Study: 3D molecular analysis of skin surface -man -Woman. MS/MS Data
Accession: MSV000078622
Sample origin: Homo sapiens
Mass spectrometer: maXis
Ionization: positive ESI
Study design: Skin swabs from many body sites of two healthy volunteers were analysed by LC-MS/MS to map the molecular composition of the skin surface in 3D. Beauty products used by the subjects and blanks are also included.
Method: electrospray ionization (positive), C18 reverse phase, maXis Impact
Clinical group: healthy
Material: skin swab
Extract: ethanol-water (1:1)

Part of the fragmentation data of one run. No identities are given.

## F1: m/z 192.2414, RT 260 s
m/z|Int.
162.0685|64
161.0564|86
156.0660|65
151.1121|70
147.0670|68
139.8865|64
131.0002|64
119.0493|100
115.0607|61
98.0947|61

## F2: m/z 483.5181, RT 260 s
m/z|Int.
481.9287|40
481.2798|56
481.2396|100
477.1096|39
469.2323|41
465.1551|43
436.1235|46
421.2150|39
328.1210|39
295.2042|41

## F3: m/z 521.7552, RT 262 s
m/z|Int.
519.3287|100
519.2906|50
512.4547|29
507.2564|24
404.8225|27
375.7351|24
270.8374|24
269.1210|25
221.1392|29
133.0855|35

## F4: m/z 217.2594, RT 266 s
m/z|Int.
200.1367|20
199.1318|100
179.0680|9
177.0864|16
171.1333|20
153.0891|19
135.0827|13
125.8924|11
125.0965|39
107.0933|8

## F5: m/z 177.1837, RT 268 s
m/z|Int.
159.9779|100
159.1220|86
158.9577|78
158.1184|90
157.9984|72
147.0556|78
129.1168|91
122.9829|88
98.9895|88
81.0904|100

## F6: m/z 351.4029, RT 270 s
m/z|Int.
349.2655|23
349.1972|100
332.1772|21
297.1524|20
288.9030|20
269.0651|24
266.1129|26
265.7690|20
214.1308|23
132.0017|21

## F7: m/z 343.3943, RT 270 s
m/z|Int.
334.7606|62
328.2433|62
313.1010|71
301.1997|65
262.9769|62
252.1237|97
211.1423|100
210.1172|74
190.0338|61
154.9567|68

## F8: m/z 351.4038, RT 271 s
m/z|Int.
349.2283|100
337.1090|83
332.2676|66
304.1419|87
298.1786|66
286.0723|80
277.1406|69
191.0774|67
175.0074|66
156.8298|63

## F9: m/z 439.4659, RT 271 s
m/z|Int.
437.2481|53
437.2143|100
385.1494|55
377.1704|61
325.1214|62
311.1498|56
291.1868|53
258.0854|65
256.2284|63
143.1075|56

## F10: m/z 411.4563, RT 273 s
m/z|Int.
409.2092|79
399.1841|100
392.2337|79
391.2492|86
277.1569|97
265.1396|82
245.1177|100
226.8306|86
165.0325|79
98.0905|75

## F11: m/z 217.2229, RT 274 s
m/z|Int.
199.1312|51
196.9946|52
194.0427|89
193.0019|59
188.0665|100
187.1317|54
174.9940|54
151.0603|74
151.0310|75
125.0966|82

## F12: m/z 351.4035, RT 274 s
m/z|Int.
349.1946|100
349.1390|69
311.1077|62
289.1126|73
253.1420|72
225.1081|61
215.1335|74
204.0442|75
203.9049|60
190.0337|76

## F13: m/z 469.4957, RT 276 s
m/z|Int.
467.2716|100
461.2059|57
355.1053|56
336.1195|61
287.0861|58
251.0882|68
191.0691|60
171.1124|55
120.0523|56
119.0863|59

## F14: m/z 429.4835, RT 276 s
m/z|Int.
427.2120|59
411.2323|100
391.2494|37
369.1868|36
363.1292|38
281.1331|41
277.1273|43
241.1434|64
218.1088|36
173.1015|38

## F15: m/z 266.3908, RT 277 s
m/z|Int.
260.0905|72
250.0679|96
247.1658|72
231.1335|74
223.1213|100
219.0621|72
217.1638|89
209.1463|95
189.0120|75
132.8971|82

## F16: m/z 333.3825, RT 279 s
m/z|Int.
314.2816|100
301.0409|81
291.1056|65
271.1449|57
271.0859|54
240.2361|62
233.1162|70
210.9516|57
164.0527|64
122.0666|71

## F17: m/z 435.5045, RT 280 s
m/z|Int.
433.2522|100
433.2183|69
378.6753|42
364.2565|38
337.0727|43
291.1938|37
260.2028|40
245.1336|37
125.0991|46
114.8430|40

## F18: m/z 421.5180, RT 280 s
m/z|Int.
419.4399|26
419.2709|100
419.2331|42
371.2737|25
328.1387|29
289.1871|24
245.1336|24
221.1728|23
163.0856|24
153.0898|24

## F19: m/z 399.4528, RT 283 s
m/z|Int.
397.6881|84
397.1090|100
379.6873|89
356.1645|85
345.1951|79
279.1556|87
238.1225|97
212.0719|79
173.0837|80
171.1051|80

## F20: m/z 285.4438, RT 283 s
m/z|Int.
270.9652|64
263.0032|63
251.1930|50
240.2277|100
233.0862|49
223.2050|47
181.0554|44
131.0026|49
123.9802|46
109.0989|53

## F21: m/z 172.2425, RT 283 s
m/z|Int.
155.0982|69
143.1103|67
136.1211|74
135.0784|71
133.0832|76
130.0086|100
128.9813|55
128.1195|90
112.1111|67

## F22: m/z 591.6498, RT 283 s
m/z|Int.
589.3399|67
478.4279|100
420.1339|65
411.2091|62
248.1433|62
237.0889|73
235.0365|64
210.1147|77
155.1031|68
131.0641|60

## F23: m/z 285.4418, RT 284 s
m/z|Int.
271.1682|55
270.9749|58
267.1855|51
241.2359|100
240.2320|95
187.1622|51
187.0805|53
133.1015|48
104.0573|52
95.0853|49

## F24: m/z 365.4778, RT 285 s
m/z|Int.
363.2514|78
352.8338|94
347.2349|67
305.1687|67
276.1483|72
223.0919|69
213.9536|100
169.1042|73
133.0372|75
97.1217|67

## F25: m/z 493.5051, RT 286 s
m/z|Int.
491.2993|100
491.2688|66
478.3486|60
474.1020|54
431.2377|60
333.2006|57
309.0791|58
297.1603|51
241.1375|54
120.0437|51

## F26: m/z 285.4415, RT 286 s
m/z|Int.
240.2275|98
229.1926|85
229.0118|85
225.1060|90
223.1243|100
171.0972|85
161.0642|85
153.0849|86
131.0092|88
112.9996|90

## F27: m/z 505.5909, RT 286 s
m/z|Int.
503.3008|86
503.2196|100
488.3311|71
443.3037|65
409.7007|68
351.6682|80
347.2047|66
345.2055|68
165.0992|65
145.0230|63

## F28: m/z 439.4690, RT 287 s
m/z|Int.
437.2523|100
393.2196|63
384.6963|49
377.1933|49
361.2697|83
358.9249|57
298.1337|67
275.1466|56
267.1327|72
107.0868|56

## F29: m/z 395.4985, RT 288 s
m/z|Int.
393.2591|32
377.2691|100
348.1355|36
346.2151|36
337.1088|47
261.1405|32
167.0684|31
127.0762|34
125.0955|32
93.0664|34

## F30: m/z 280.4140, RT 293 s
m/z|Int.
262.2557|71
250.2540|72
232.1420|62
225.1947|61
207.1683|65
178.1724|67
176.1438|74
174.0847|81
158.0332|71
136.0767|100
